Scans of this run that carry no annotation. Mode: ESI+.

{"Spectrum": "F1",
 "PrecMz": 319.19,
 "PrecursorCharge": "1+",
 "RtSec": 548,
 "data": [[319.1891, 100], [301.1789, 49], [199.1115, 38], [259.1321, 32], [273.1840, 28], [157.1010, 28], [287.1287, 28], [287.1608, 28], [159.1167, 27], [241.1584, 27]]}

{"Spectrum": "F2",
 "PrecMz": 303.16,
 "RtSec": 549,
 "data": [[303.1576, 100], [243.1374, 37], [285.1480, 30], [285.1840, 27], [257.1529, 26], [245.1538, 25], [225.1274, 23], [183.1164, 23], [109.0647, 22], [229.1222, 22]]}

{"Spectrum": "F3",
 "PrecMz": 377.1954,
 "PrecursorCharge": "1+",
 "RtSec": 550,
 "data": [[377.1942, 100], [299.1637, 53], [345.1692, 47], [359.1847, 46], [327.1586, 43], [285.1479, 39], [119.0854, 36], [121.1011, 34], [225.1276, 32], [107.0855, 31]]}

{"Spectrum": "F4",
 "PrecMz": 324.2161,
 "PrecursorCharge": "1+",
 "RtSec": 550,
 "data": [[155.1064, 100], [113.0959, 20], [97.0647, 10], [231.1377, 9], [151.0752, 8], [249.1479, 8], [205.1221, 6], [109.0646, 6], [95.0854, 5], [307.1893, 3]]}

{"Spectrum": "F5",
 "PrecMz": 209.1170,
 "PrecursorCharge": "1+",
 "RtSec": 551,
 "data": [[209.1168, 100], [111.0438, 29], [181.1219, 29], [153.0544, 28], [191.1061, 23], [125.0595, 20], [163.1115, 14], [83.0491, 13], [149.0959, 12], [109.0282, 10]]}

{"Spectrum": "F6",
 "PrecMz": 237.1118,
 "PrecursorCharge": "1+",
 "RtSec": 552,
 "data": [[209.1168, 100], [195.1012, 31], [111.0438, 23], [153.0543, 22], [191.1063, 18], [205.1219, 13], [237.1112, 11], [181.1219, 10], [177.1269, 8], [163.1114, 8]]}

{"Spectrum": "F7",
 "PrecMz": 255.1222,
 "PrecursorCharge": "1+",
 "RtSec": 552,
 "data": [[209.1169, 100], [237.1117, 31], [153.0543, 15], [191.1063, 9], [111.0438, 9], [181.1218, 6], [181.0492, 4], [163.1113, 3], [195.1012, 3], [125.0594, 3]]}

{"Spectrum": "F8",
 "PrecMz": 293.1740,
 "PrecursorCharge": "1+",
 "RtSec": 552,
 "data": [[237.1118, 100], [209.1169, 74], [181.0493, 29], [191.1064, 23], [153.0545, 15], [219.1014, 13], [293.1737, 13], [275.1996, 11], [111.0440, 9], [195.1012, 7]]}

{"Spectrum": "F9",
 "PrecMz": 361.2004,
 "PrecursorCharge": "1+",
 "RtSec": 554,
 "data": [[361.1997, 100], [329.1743, 47], [283.1685, 38], [343.1898, 38], [329.1373, 26], [157.1005, 26], [301.1424, 26], [311.1630, 25], [227.1071, 24], [119.0854, 24]]}

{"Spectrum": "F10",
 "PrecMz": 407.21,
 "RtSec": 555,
 "data": [[407.2048, 100], [329.1739, 41], [119.0851, 39], [297.1479, 39], [107.0856, 37], [81.0699, 36], [133.1010, 36], [121.0644, 33], [95.0490, 33], [105.0697, 33]]}

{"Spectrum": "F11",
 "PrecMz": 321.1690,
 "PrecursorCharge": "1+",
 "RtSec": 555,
 "data": [[321.1676, 100], [261.1479, 55], [229.1222, 52], [289.1425, 52], [187.1116, 44], [243.1378, 44], [303.1585, 38], [201.1273, 38], [119.0854, 38], [107.0853, 37]]}

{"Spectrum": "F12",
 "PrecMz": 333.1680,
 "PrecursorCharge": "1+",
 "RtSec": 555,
 "data": [[333.1673, 100], [315.1580, 19], [241.1221, 19], [315.1949, 18], [301.1426, 18], [273.1479, 17], [213.1270, 15], [171.1166, 15], [255.1374, 14], [119.0852, 13]]}

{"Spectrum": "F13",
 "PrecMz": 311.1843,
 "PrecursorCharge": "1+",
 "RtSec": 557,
 "data": [[209.1170, 100], [237.1117, 77], [255.1222, 14], [251.1634, 12], [293.1747, 9], [153.0545, 9], [191.1064, 8], [167.1064, 6], [219.1013, 6], [149.0958, 6]]}

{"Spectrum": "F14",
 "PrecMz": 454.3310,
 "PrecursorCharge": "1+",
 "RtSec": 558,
 "data": [[405.1889, 100], [107.0853, 57], [184.0725, 54], [327.1582, 51], [373.1636, 50], [104.1067, 49], [387.1761, 48], [93.0698, 43], [119.0854, 43], [313.1432, 42]]}

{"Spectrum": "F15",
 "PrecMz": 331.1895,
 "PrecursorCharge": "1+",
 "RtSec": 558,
 "data": [[331.1897, 100], [313.1792, 49], [271.1690, 29], [285.1842, 29], [98.9840, 23], [145.1009, 23], [119.0854, 23], [183.1167, 22], [271.1328, 21], [253.1577, 20]]}

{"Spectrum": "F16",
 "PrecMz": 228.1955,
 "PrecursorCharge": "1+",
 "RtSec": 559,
 "data": [[95.0853, 100], [175.1479, 73], [109.1010, 60], [81.0699, 39], [83.0855, 35], [193.1583, 32], [97.1010, 29], [119.0853, 20], [133.1009, 20], [151.1479, 13]]}

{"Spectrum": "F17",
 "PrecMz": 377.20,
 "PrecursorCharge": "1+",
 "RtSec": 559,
 "data": [[345.1686, 100], [345.2063, 78], [299.1632, 77], [327.1582, 75], [285.1479, 71], [359.1841, 68], [119.0855, 64], [225.1275, 63], [133.1010, 63], [257.1529, 62]]}

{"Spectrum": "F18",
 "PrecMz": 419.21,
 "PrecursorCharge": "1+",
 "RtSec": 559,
 "data": [[95.0854, 100], [107.0855, 95], [341.1741, 89], [359.1857, 82], [119.0855, 80], [109.0647, 78], [171.1165, 77], [133.1012, 77], [93.0699, 77], [387.1833, 76]]}

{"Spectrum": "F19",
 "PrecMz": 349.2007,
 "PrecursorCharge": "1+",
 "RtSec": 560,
 "data": [[349.2000, 100], [107.0853, 75], [331.1898, 66], [289.1791, 58], [229.1218, 53], [119.0853, 52], [159.1164, 50], [317.1374, 50], [271.1687, 49], [133.1010, 49]]}

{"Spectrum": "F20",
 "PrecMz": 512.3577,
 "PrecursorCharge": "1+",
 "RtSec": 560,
 "data": [[512.3598, 100], [494.3465, 58], [266.2107, 19], [205.1215, 11], [241.1421, 8], [93.0695, 8], [105.0700, 8], [159.1171, 7], [107.0854, 7], [133.1013, 7]]}

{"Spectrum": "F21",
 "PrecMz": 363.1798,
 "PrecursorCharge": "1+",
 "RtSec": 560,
 "data": [[363.1777, 100], [331.1900, 43], [331.1534, 35], [285.1479, 33], [95.0853, 33], [133.1012, 30], [171.1166, 29], [243.1376, 29], [119.0854, 29], [345.2058, 28]]}

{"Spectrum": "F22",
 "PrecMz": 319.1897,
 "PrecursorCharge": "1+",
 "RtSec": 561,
 "data": [[319.1894, 100], [301.1790, 54], [287.1634, 47], [287.1273, 47], [259.1327, 41], [157.1010, 37], [199.1116, 36], [159.1170, 34], [241.1584, 33], [227.1070, 31]]}

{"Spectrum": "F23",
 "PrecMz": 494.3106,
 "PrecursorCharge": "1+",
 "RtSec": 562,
 "data": [[494.3129, 100], [476.3005, 79], [116.0707, 22], [84.0446, 13], [107.0854, 12], [248.1648, 12], [156.1017, 10], [119.0854, 9], [133.1008, 8], [95.0852, 8]]}

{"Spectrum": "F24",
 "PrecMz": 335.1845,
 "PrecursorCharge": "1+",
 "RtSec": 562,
 "data": [[335.1844, 100], [303.1585, 69], [275.1638, 58], [257.1531, 53], [317.1739, 49], [215.1063, 47], [243.1381, 46], [107.0855, 43], [145.1010, 43], [173.0960, 41]]}

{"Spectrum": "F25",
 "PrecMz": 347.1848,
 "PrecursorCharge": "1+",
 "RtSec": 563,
 "data": [[347.1838, 100], [315.1580, 47], [287.1637, 37], [329.1737, 35], [269.1529, 31], [119.0853, 25], [145.1007, 25], [171.1165, 25], [255.1374, 24], [157.1009, 23]]}

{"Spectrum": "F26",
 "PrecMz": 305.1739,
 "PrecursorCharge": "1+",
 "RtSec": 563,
 "data": [[305.1736, 100], [287.1636, 49], [245.1534, 38], [213.1268, 37], [245.1156, 34], [185.0959, 33], [157.1011, 30], [273.1484, 27], [259.1686, 27], [145.1011, 27]]}

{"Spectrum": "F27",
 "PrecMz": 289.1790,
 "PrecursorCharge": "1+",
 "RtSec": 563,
 "data": [[289.1789, 100], [271.1688, 60], [229.1220, 38], [229.1586, 36], [171.1164, 33], [231.1375, 29], [145.1011, 29], [183.1163, 27], [169.1005, 27], [243.1742, 27]]}

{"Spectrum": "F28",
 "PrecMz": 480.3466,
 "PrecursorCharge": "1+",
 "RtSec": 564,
 "data": [[480.3468, 100], [436.3568, 57], [229.1821, 12], [214.1587, 9], [431.2106, 2], [385.2029, 2], [230.1902, 2], [107.0843, 2], [95.0843, 2], [445.2213, 2]]}

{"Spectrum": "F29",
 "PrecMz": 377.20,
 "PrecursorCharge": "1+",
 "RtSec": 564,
 "data": [[345.1694, 100], [299.1633, 78], [225.1273, 66], [119.0854, 65], [359.1850, 64], [327.1581, 60], [285.1493, 60], [287.1274, 58], [93.0696, 54], [243.1375, 53]]}

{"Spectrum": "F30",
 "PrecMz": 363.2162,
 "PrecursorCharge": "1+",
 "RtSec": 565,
 "data": [[363.2160, 100], [331.1532, 66], [331.1899, 57], [313.1793, 55], [107.0854, 54], [285.1477, 52], [345.2056, 51], [119.0853, 47], [133.1010, 44], [159.1168, 43]]}

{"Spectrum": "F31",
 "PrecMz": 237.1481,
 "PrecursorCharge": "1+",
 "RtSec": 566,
 "data": [[205.1221, 100], [219.1378, 79], [159.1167, 74], [177.1272, 70], [237.1476, 67], [161.1323, 63], [133.1011, 33], [191.1429, 32], [121.1011, 30], [173.1324, 29]]}

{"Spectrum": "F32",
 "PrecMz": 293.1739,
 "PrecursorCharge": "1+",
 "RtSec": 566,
 "data": [[261.1483, 100], [233.1530, 92], [293.1740, 75], [159.1168, 44], [173.0960, 42], [173.1321, 41], [215.1426, 41], [233.1162, 40], [201.1272, 39], [145.1014, 38]]}

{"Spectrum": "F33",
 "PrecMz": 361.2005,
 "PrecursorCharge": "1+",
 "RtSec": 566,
 "data": [[361.1999, 100], [283.1687, 60], [329.1743, 59], [343.1893, 46], [269.1528, 43], [301.1788, 39], [311.1633, 37], [145.1011, 35], [157.1010, 34], [107.0853, 32]]}

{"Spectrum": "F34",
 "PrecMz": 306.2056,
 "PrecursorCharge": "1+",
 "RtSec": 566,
 "data": [[229.1585, 100], [187.1115, 21], [84.0808, 21], [156.1017, 18], [211.1484, 18], [133.1010, 18], [289.1790, 16], [105.0699, 16], [126.0911, 15], [173.0961, 15]]}

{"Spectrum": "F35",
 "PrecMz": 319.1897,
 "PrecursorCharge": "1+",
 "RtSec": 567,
 "data": [[319.1895, 100], [301.1788, 56], [287.1636, 48], [259.1332, 38], [107.0853, 36], [273.1847, 34], [171.1164, 34], [185.1324, 32], [133.1010, 31], [119.0854, 29]]}

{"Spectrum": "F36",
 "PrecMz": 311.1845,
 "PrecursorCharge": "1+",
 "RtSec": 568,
 "data": [[193.1220, 100], [209.1169, 58], [109.0647, 42], [261.1480, 38], [237.1111, 31], [219.1376, 26], [135.0802, 19], [151.0751, 18], [243.1375, 15], [149.0959, 14]]}

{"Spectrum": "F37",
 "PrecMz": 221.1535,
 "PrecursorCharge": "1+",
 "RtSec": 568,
 "data": [[221.1535, 100], [189.1271, 22], [147.1166, 20], [161.1323, 13], [119.0854, 11], [161.0959, 10], [133.1010, 9], [171.1167, 7], [147.0802, 6], [105.0697, 6]]}

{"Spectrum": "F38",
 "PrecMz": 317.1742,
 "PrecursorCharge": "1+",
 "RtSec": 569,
 "data": [[317.1736, 100], [299.1635, 31], [285.1485, 26], [257.1531, 23], [271.1686, 21], [107.0854, 18], [243.1371, 18], [239.1430, 18], [299.1996, 18], [119.0854, 18]]}

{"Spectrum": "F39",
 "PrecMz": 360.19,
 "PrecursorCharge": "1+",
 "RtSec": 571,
 "data": [[132.0442, 100], [297.1223, 58], [251.0811, 20], [178.0860, 16], [150.0548, 11], [269.0915, 4], [225.1024, 4], [328.2992, 3], [106.0650, 2], [343.1579, 2]]}

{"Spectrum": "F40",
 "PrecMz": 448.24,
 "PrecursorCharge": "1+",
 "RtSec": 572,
 "data": [[448.2391, 100], [105.0698, 12], [116.0706, 11], [110.0961, 11], [416.3165, 10], [109.0649, 10], [107.0853, 9], [318.1386, 8], [122.0968, 8], [145.1014, 7]]}

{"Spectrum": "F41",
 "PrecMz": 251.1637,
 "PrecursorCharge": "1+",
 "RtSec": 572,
 "data": [[219.1377, 100], [173.1322, 53], [145.1009, 11], [191.1427, 11], [131.0853, 9], [251.1626, 7], [119.0853, 3], [147.1166, 2]]}

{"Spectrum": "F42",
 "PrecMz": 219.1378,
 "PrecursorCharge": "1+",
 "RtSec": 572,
 "data": [[173.1323, 100], [219.1377, 99], [145.1010, 35], [131.0854, 28], [191.1427, 19], [159.1166, 14], [119.0855, 10], [159.0803, 8], [105.0697, 8], [177.0907, 7]]}

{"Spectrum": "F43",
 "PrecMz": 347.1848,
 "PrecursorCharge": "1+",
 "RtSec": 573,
 "data": [[347.1839, 100], [315.1952, 86], [315.1579, 40], [287.1635, 38], [269.1532, 29], [107.0854, 29], [269.1885, 28], [157.1009, 28], [329.1749, 28], [251.1790, 26]]}

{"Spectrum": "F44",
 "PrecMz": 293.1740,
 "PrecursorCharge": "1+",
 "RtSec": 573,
 "data": [[261.1480, 100], [233.1532, 65], [293.1738, 40], [215.1429, 21], [173.1322, 19], [243.1375, 17], [173.0957, 16], [119.0853, 15], [145.1009, 15], [275.1637, 15]]}

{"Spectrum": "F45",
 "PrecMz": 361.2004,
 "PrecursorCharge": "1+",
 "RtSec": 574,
 "data": [[361.1992, 100], [329.1743, 45], [283.1684, 37], [311.1632, 34], [301.1790, 32], [269.1530, 30], [343.1903, 30], [119.0854, 27], [241.1225, 26], [329.1367, 25]]}

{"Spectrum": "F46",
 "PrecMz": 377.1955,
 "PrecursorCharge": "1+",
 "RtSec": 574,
 "data": [[377.1933, 100], [345.1688, 53], [299.1628, 42], [285.1476, 40], [327.1584, 33], [267.1372, 31], [225.1272, 31], [119.0854, 30], [109.0647, 30], [95.0854, 29]]}

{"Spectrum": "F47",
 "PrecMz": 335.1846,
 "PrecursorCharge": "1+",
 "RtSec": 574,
 "data": [[335.1833, 100], [243.1376, 71], [303.1584, 69], [275.1636, 64], [257.1529, 62], [145.1010, 52], [197.1320, 51], [107.0854, 50], [109.1011, 49], [215.1424, 47]]}

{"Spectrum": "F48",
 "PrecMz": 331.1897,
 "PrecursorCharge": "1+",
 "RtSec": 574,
 "data": [[331.1894, 100], [313.1787, 44], [271.1688, 35], [285.1841, 32], [299.1633, 25], [211.1114, 23], [119.0853, 22], [105.0697, 22], [169.1010, 21], [133.1007, 21]]}

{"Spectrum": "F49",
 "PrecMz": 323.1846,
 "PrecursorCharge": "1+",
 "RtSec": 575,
 "data": [[231.1376, 100], [291.1584, 88], [245.1531, 83], [107.0852, 81], [119.0853, 80], [221.1165, 77], [161.0958, 77], [231.1023, 75], [217.1214, 74], [273.1479, 69]]}

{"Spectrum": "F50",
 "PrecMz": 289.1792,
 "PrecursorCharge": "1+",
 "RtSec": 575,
 "data": [[289.1786, 100], [271.1687, 43], [229.1226, 30], [215.1062, 30], [187.1114, 30], [257.1164, 27], [145.1009, 27], [229.1583, 26], [169.1004, 23], [183.1165, 23]]}

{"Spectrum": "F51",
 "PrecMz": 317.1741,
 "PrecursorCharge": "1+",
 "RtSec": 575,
 "data": [[317.1736, 100], [299.1632, 38], [257.1535, 34], [299.1995, 30], [285.1482, 27], [107.0854, 26], [197.1321, 25], [95.0854, 24], [175.1114, 24], [243.1377, 23]]}

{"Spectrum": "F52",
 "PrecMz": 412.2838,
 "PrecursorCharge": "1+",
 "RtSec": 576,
 "data": [[112.0755, 100], [96.0807, 56], [394.2751, 49], [363.1796, 47], [93.0698, 47], [119.0855, 41], [159.1165, 40], [204.1011, 40], [107.0854, 38], [145.1009, 35]]}

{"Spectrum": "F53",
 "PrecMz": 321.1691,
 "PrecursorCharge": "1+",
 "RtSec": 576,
 "data": [[321.1683, 100], [133.1009, 59], [303.1581, 59], [289.1789, 55], [261.1840, 48], [119.0852, 45], [261.1483, 42], [289.1425, 41], [145.1010, 41], [201.1269, 39]]}

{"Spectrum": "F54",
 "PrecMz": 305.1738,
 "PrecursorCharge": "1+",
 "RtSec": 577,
 "data": [[305.1733, 100], [287.1635, 53], [245.1534, 51], [273.1476, 40], [245.1163, 38], [157.1010, 37], [107.0855, 37], [171.1165, 35], [231.1376, 35], [185.1322, 32]]}

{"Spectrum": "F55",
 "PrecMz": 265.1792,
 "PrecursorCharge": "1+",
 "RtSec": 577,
 "data": [[233.1532, 100], [265.1793, 92], [247.1688, 33], [95.0490, 28], [205.1582, 28], [205.1222, 27], [219.1740, 24], [173.1322, 23], [233.1180, 23], [215.1426, 23]]}

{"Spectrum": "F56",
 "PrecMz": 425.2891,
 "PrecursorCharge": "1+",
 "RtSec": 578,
 "data": [[109.1011, 100], [95.0853, 62], [95.0490, 59], [107.0855, 56], [93.0697, 54], [109.0647, 52], [119.0854, 52], [121.1009, 49], [133.1010, 49], [145.1009, 49]]}

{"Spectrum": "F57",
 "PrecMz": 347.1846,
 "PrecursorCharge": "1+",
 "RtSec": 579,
 "data": [[347.1837, 100], [315.1580, 71], [255.1375, 50], [287.1634, 47], [329.1739, 42], [119.0853, 41], [145.1007, 41], [269.1530, 37], [227.1428, 36], [107.0853, 34]]}

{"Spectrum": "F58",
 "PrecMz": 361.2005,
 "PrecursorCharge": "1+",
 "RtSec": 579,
 "data": [[361.1994, 100], [285.1480, 55], [329.1739, 47], [153.0908, 46], [133.0647, 37], [343.1900, 33], [119.0854, 29], [269.1534, 29], [283.1684, 28], [205.0856, 28]]}

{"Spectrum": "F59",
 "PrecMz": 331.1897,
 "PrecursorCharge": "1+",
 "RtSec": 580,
 "data": [[331.1895, 100], [313.1790, 45], [271.1688, 35], [299.1633, 32], [183.1167, 24], [111.0440, 24], [171.1168, 24], [119.0855, 24], [133.1011, 23], [107.0855, 23]]}

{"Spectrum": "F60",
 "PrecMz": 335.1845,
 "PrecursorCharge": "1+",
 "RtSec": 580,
 "data": [[335.1835, 100], [303.1583, 69], [257.1535, 61], [275.1638, 46], [243.1379, 45], [317.1741, 44], [175.1118, 41], [215.1429, 41], [171.1164, 41], [145.1010, 40]]}

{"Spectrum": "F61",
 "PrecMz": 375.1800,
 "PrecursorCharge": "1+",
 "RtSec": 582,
 "data": [[375.1776, 100], [357.2056, 42], [343.1883, 37], [297.1478, 37], [93.0698, 36], [315.1582, 35], [157.1009, 34], [145.1012, 33], [283.1329, 33], [95.0855, 32]]}

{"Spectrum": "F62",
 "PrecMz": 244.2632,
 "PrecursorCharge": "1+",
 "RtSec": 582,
 "data": [[226.2528, 100], [244.2632, 14], [83.0856, 12], [97.1011, 9], [111.1167, 2]]}

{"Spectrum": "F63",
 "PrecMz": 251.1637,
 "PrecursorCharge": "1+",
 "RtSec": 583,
 "data": [[251.1638, 100], [195.1013, 57], [219.1378, 34], [205.1586, 29], [209.1169, 29], [233.1530, 22], [173.1323, 21], [191.1429, 17], [191.1066, 15], [145.1012, 11]]}

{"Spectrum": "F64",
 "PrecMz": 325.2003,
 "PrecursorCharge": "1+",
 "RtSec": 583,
 "data": [[209.1170, 100], [237.1118, 75], [307.1897, 40], [265.1793, 26], [279.1948, 21], [269.1377, 17], [293.1741, 16], [325.2018, 15], [251.1271, 8], [163.1115, 8]]}

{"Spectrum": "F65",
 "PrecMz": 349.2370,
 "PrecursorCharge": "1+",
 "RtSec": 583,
 "data": [[257.1899, 100], [215.1793, 91], [239.1793, 60], [173.1322, 58], [229.1948, 56], [145.1011, 53], [119.0854, 50], [133.1010, 48], [159.1166, 48], [131.0854, 46]]}

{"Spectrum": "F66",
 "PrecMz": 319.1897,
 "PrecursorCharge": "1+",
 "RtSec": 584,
 "data": [[319.1887, 100], [135.0802, 39], [301.1788, 34], [121.1010, 33], [121.0645, 25], [259.1322, 25], [287.1636, 25], [107.0854, 24], [171.1167, 23], [259.1687, 23]]}

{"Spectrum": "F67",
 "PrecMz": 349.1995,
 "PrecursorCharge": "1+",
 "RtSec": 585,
 "data": [[349.1994, 100], [317.1748, 18], [331.1903, 14], [145.1011, 13], [271.1692, 13], [159.1168, 13], [95.0856, 12], [119.0855, 11], [171.1166, 11], [135.0802, 10]]}

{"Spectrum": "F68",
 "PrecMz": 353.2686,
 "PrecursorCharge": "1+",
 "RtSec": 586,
 "data": [[318.2138, 100], [107.0853, 84], [121.1010, 83], [133.1009, 74], [145.1008, 72], [81.0700, 70], [161.0962, 70], [119.0854, 69], [187.1117, 63], [85.1012, 62]]}

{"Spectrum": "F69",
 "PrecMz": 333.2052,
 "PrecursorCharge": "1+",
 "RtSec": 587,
 "data": [[333.2078, 100], [315.1949, 44], [107.0853, 27], [301.1790, 26], [157.1010, 25], [171.1165, 25], [145.1012, 24], [119.0853, 23], [159.1167, 23], [241.1217, 23]]}

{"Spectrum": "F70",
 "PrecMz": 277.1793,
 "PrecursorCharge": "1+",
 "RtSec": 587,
 "data": [[235.1691, 100], [277.1793, 96], [179.1065, 13], [245.1534, 7], [217.1225, 7], [245.1171, 4], [157.1012, 4], [217.1580, 4], [119.0854, 3], [161.0960, 3]]}

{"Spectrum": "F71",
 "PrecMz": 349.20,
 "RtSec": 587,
 "data": [[349.1999, 100], [317.1741, 67], [331.1898, 56], [257.1534, 55], [119.0855, 52], [133.1010, 48], [109.1012, 46], [157.1011, 46], [107.0853, 45], [159.1168, 45]]}

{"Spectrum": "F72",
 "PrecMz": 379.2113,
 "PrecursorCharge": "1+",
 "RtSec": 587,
 "data": [[379.2155, 100], [347.1847, 83], [269.1534, 70], [107.0853, 67], [119.0854, 66], [329.1745, 65], [93.0698, 64], [159.1168, 63], [145.1012, 61], [287.1636, 60]]}

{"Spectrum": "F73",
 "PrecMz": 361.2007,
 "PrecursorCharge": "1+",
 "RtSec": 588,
 "data": [[361.1992, 100], [329.1743, 60], [283.1687, 47], [107.0855, 40], [301.1796, 39], [343.1899, 37], [311.1630, 36], [95.0854, 35], [301.1427, 35], [119.0855, 34]]}

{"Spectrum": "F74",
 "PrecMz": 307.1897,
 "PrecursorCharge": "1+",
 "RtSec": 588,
 "data": [[275.1636, 100], [307.1896, 59], [261.1847, 53], [289.1793, 50], [205.1223, 46], [249.1483, 34], [145.1012, 32], [229.1586, 32], [203.1432, 31], [247.1693, 28]]}

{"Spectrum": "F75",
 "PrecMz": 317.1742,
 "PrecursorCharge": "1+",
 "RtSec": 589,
 "data": [[317.1732, 100], [299.1997, 37], [285.1481, 31], [151.1117, 28], [257.1532, 27], [85.1012, 26], [95.0854, 25], [119.0854, 24], [299.1634, 23], [243.1374, 22]]}

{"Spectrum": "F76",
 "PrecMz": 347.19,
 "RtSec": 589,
 "data": [[315.1588, 100], [107.0854, 79], [255.1376, 78], [185.1324, 75], [159.1165, 73], [157.1009, 68], [95.0855, 67], [227.1074, 65], [227.1427, 65], [145.1012, 64]]}

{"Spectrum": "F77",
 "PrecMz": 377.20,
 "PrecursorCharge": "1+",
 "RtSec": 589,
 "data": [[345.1694, 100], [285.1483, 59], [107.0854, 50], [243.1377, 49], [119.0855, 48], [159.1164, 47], [267.1377, 47], [225.1275, 45], [327.1583, 44], [303.1587, 43]]}

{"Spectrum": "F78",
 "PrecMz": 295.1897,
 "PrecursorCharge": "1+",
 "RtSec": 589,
 "data": [[263.1638, 100], [295.1909, 19], [235.1688, 15], [175.1116, 13], [99.0439, 12], [203.1430, 11], [161.0959, 11], [245.1539, 10], [133.1011, 9], [207.1012, 8]]}

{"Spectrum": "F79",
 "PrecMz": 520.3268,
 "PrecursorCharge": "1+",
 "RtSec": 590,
 "data": [[112.1120, 100], [520.3272, 76], [502.3159, 43], [398.3065, 18], [93.0699, 11], [119.0854, 10], [164.1433, 10], [133.1008, 10], [95.0853, 9], [107.0855, 9]]}

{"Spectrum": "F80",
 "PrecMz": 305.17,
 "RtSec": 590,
 "data": [[305.1738, 100], [245.1531, 55], [273.1481, 52], [109.0648, 37], [171.1168, 37], [157.1009, 36], [227.1426, 35], [287.1637, 34], [213.1270, 34], [185.1323, 33]]}

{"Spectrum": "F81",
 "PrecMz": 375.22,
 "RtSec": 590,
 "data": [[375.2152, 100], [343.1903, 35], [95.0855, 31], [119.0852, 29], [145.1010, 29], [255.1377, 28], [343.1529, 27], [283.1328, 26], [171.1171, 26], [315.1950, 26]]}

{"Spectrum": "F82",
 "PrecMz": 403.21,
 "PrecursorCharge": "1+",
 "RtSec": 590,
 "data": [[403.2094, 100], [95.0855, 31], [119.0856, 24], [107.0854, 22], [109.0647, 22], [93.0699, 21], [325.1786, 21], [109.1009, 21], [121.1011, 20], [133.1012, 20]]}

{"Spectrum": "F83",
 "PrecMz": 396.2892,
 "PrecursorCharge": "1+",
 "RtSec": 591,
 "data": [[96.0806, 100], [136.0756, 69], [94.0651, 38], [93.0698, 35], [378.2788, 35], [396.2892, 32], [121.1011, 28], [121.0647, 27], [188.1066, 27], [119.0854, 24]]}

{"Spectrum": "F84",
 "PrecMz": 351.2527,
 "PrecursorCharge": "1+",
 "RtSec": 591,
 "data": [[161.1324, 100], [259.2053, 97], [119.0855, 89], [147.1168, 89], [105.0698, 87], [351.2523, 83], [121.1011, 78], [95.0855, 75], [133.1011, 74], [171.1166, 73]]}

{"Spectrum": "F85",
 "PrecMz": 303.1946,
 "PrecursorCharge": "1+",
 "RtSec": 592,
 "data": [[303.1949, 100], [173.1324, 30], [285.1846, 22], [151.0751, 20], [243.1377, 20], [149.0596, 17], [119.0854, 15], [229.1217, 14], [107.0854, 14], [123.0804, 13]]}

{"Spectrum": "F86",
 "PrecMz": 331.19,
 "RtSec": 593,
 "data": [[331.1895, 100], [313.1786, 33], [299.1634, 32], [271.1687, 28], [159.1163, 26], [197.1321, 23], [123.0805, 22], [183.1168, 21], [239.1427, 20], [107.0855, 20]]}

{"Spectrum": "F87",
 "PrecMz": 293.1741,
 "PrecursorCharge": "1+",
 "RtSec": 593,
 "data": [[237.1119, 100], [209.1171, 74], [181.0493, 28], [191.1064, 23], [153.0545, 16], [219.1015, 13], [293.1740, 8], [111.0439, 8], [195.1013, 6], [265.1794, 5]]}

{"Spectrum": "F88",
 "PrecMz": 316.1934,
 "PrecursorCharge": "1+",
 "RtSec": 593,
 "data": [[215.1099, 100], [169.1044, 98], [232.1364, 56], [186.1308, 28], [270.1882, 12], [149.0596, 11], [135.1166, 11], [150.0629, 9], [127.0575, 8], [316.1951, 6]]}

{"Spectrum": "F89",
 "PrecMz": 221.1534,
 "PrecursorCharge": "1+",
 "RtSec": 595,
 "data": [[221.1534, 100], [119.0855, 21], [133.1011, 19], [161.0960, 18], [161.1325, 17], [189.1271, 16], [147.0803, 12], [147.1167, 12], [105.0698, 12], [203.1429, 9]]}

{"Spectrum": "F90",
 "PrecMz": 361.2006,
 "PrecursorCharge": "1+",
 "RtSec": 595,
 "data": [[361.1992, 100], [329.1743, 50], [269.1530, 31], [301.1798, 28], [107.0855, 28], [283.1685, 26], [95.0853, 26], [343.1897, 25], [157.1008, 25], [93.0699, 24]]}

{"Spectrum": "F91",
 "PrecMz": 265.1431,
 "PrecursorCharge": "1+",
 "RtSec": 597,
 "data": [[233.1534, 100], [191.1064, 74], [205.1588, 51], [205.1222, 40], [145.1011, 35], [187.1480, 29], [107.0856, 25], [233.1180, 24], [149.0959, 23], [173.1323, 23]]}

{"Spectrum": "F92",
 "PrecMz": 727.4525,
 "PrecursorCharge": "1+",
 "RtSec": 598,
 "data": [[695.4262, 100], [727.4528, 63], [677.4156, 26], [659.4073, 9], [387.2624, 7], [513.3406, 7], [248.2011, 5], [98.0965, 4], [405.2764, 4], [641.3957, 4]]}

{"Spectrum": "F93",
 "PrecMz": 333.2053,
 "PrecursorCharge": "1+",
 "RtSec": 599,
 "data": [[333.2085, 100], [315.1952, 27], [301.1790, 25], [171.1167, 19], [107.0855, 18], [301.1425, 18], [145.1008, 17], [273.1826, 16], [119.0854, 16], [283.1686, 16]]}

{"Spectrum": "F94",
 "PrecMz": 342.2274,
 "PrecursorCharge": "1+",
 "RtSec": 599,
 "data": [[279.1949, 100], [275.1637, 100], [293.1740, 63], [229.1586, 49], [325.2005, 46], [149.0960, 36], [247.1689, 33], [257.1533, 27], [311.1846, 24], [191.1062, 22]]}

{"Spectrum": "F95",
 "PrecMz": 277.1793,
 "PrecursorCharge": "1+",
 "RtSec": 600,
 "data": [[165.0544, 100], [147.0438, 79], [221.1171, 49], [203.1063, 22], [259.1687, 6], [277.1797, 4], [245.1532, 2]]}

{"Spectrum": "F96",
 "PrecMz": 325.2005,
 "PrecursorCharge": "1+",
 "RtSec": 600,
 "data": [[275.1645, 100], [209.1172, 78], [237.1102, 69], [119.0854, 55], [95.0854, 54], [107.0854, 54], [149.0963, 51], [159.1171, 49], [93.0698, 48], [133.1012, 47]]}

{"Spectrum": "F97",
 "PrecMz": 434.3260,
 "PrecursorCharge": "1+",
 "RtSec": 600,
 "data": [[112.1119, 100], [434.3261, 60], [416.3155, 22], [398.3050, 4], [93.0698, 3], [177.1271, 3]]}

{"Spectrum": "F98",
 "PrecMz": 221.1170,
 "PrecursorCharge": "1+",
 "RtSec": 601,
 "data": [[147.0439, 100], [165.0545, 44], [161.0962, 22], [203.1058, 22], [221.1153, 22], [161.1322, 21], [119.0853, 21], [133.1010, 20], [175.1479, 18], [147.1166, 18]]}

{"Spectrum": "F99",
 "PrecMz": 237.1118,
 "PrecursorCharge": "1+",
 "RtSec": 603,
 "data": [[209.1171, 100], [153.0545, 27], [111.0440, 26], [191.1065, 22], [237.1113, 16], [181.0493, 14], [181.1220, 13], [125.0596, 9], [163.1116, 7], [83.0501, 6]]}

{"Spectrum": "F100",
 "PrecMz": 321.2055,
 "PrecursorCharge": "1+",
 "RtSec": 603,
 "data": [[321.2051, 100], [165.0909, 73], [155.1065, 62], [219.1379, 47], [99.0439, 22], [263.1636, 20], [191.1427, 19], [113.0960, 18], [289.1788, 18], [189.1273, 18]]}

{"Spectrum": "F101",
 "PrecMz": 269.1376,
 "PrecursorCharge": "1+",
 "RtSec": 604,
 "data": [[209.1170, 100], [237.1118, 39], [153.0544, 14], [111.0439, 10], [191.1064, 8], [115.0388, 6], [181.0493, 5], [181.1219, 5], [219.1013, 3], [163.1115, 3]]}

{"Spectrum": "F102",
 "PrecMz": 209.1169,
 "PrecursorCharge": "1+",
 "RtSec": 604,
 "data": [[209.1170, 100], [181.1221, 29], [153.0545, 27], [111.0439, 27], [191.1064, 23], [125.0596, 18], [83.0492, 14], [163.1116, 12], [109.0283, 8], [135.0439, 6]]}

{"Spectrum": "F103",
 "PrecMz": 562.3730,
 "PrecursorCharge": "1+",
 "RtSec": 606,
 "data": [[104.1069, 100], [562.3738, 70], [132.1018, 23], [178.1072, 5], [86.0965, 5]]}

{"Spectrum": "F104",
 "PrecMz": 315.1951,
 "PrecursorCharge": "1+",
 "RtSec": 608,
 "data": [[315.1948, 100], [297.1845, 32], [187.1114, 27], [283.1687, 22], [255.1383, 17], [229.1945, 16], [255.1739, 15], [241.1589, 14], [107.0854, 13], [241.1225, 13]]}

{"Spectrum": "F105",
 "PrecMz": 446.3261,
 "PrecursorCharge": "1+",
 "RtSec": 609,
 "data": [[98.0963, 100], [428.3158, 32], [431.0951, 24], [210.1491, 22], [107.0855, 22], [223.1676, 20], [97.0647, 19], [109.0648, 17], [121.1012, 17], [228.1607, 17]]}

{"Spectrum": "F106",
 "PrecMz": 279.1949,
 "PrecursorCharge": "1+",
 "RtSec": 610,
 "data": [[247.1692, 100], [279.1953, 90], [205.1222, 84], [219.1742, 70], [247.1327, 34], [201.1636, 32], [159.1168, 28], [145.1011, 25], [219.1391, 24], [229.1588, 23]]}

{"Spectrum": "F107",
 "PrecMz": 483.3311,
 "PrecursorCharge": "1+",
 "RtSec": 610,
 "data": [[125.0596, 100], [465.3220, 66], [143.0703, 60], [135.1167, 54], [95.0855, 52], [83.0492, 47], [107.0855, 45], [93.0698, 44], [133.1011, 41], [81.0699, 40]]}

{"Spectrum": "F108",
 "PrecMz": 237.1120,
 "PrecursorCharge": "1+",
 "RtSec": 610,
 "data": [[209.1169, 100], [191.1065, 48], [237.1091, 40], [153.0544, 34], [181.0495, 33], [111.0440, 32], [177.1274, 26], [163.1118, 26], [107.0855, 20], [159.1165, 19]]}

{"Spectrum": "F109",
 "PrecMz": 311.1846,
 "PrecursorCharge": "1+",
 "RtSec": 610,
 "data": [[209.1169, 100], [237.1116, 88], [141.1272, 67], [125.0960, 32], [123.1167, 23], [255.1219, 19], [81.0700, 13], [279.1953, 10], [107.0854, 10], [153.0544, 9]]}

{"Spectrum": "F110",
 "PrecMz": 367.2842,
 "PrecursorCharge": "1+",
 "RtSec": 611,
 "data": [[85.1012, 100], [109.1011, 43], [107.0855, 42], [119.0853, 40], [95.0855, 39], [105.0699, 38], [159.1169, 37], [121.1010, 37], [145.1011, 36], [187.1484, 36]]}

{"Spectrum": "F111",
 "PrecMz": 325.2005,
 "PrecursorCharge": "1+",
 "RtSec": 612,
 "data": [[209.1171, 100], [237.1120, 88], [269.1379, 18], [153.0545, 9], [293.1750, 8], [191.1066, 6], [181.0494, 6], [111.0440, 5], [325.2044, 4], [115.0389, 3]]}

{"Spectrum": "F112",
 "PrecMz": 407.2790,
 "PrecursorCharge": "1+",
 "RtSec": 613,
 "data": [[109.1011, 100], [83.0491, 50], [95.0490, 41], [193.1586, 41], [121.1010, 35], [81.0699, 33], [93.0698, 32], [159.1167, 32], [145.1010, 29], [123.1167, 29]]}

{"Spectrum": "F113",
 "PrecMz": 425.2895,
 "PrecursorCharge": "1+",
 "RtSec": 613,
 "data": [[109.1011, 100], [389.2692, 66], [155.0703, 49], [321.2057, 48], [83.0492, 39], [95.0490, 38], [159.1168, 35], [81.0700, 32], [193.1584, 32], [107.0855, 31]]}

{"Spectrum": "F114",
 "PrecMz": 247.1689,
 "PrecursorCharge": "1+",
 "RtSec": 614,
 "data": [[247.1689, 100], [159.1167, 22], [219.1743, 20], [145.1011, 20], [187.1478, 16], [201.1635, 16], [229.1585, 15], [187.1117, 13], [173.0959, 12], [173.1323, 12]]}

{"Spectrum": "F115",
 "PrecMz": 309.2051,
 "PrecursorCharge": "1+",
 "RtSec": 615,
 "data": [[115.0389, 100], [221.1171, 91], [85.0285, 59], [175.1117, 40], [253.1432, 29], [193.1221, 26], [133.1010, 20], [165.0547, 19], [249.1847, 19], [87.0441, 18]]}

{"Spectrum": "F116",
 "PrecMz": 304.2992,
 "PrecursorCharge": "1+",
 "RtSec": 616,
 "data": [[304.2993, 100], [91.0542, 35], [212.2372, 21], [80.0496, 3]]}

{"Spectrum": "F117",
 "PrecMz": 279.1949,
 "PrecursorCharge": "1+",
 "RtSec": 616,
 "data": [[247.1691, 100], [219.1743, 98], [279.1951, 25], [229.1585, 20], [201.1635, 19], [159.1167, 18], [145.1011, 18], [219.1413, 14], [95.0854, 10], [107.0854, 10]]}

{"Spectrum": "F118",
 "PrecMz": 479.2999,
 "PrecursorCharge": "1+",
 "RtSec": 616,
 "data": [[109.1011, 100], [193.1585, 42], [83.0492, 38], [145.1011, 32], [93.0698, 25], [123.1167, 24], [81.0700, 23], [159.1168, 23], [107.0854, 22], [151.1117, 21]]}
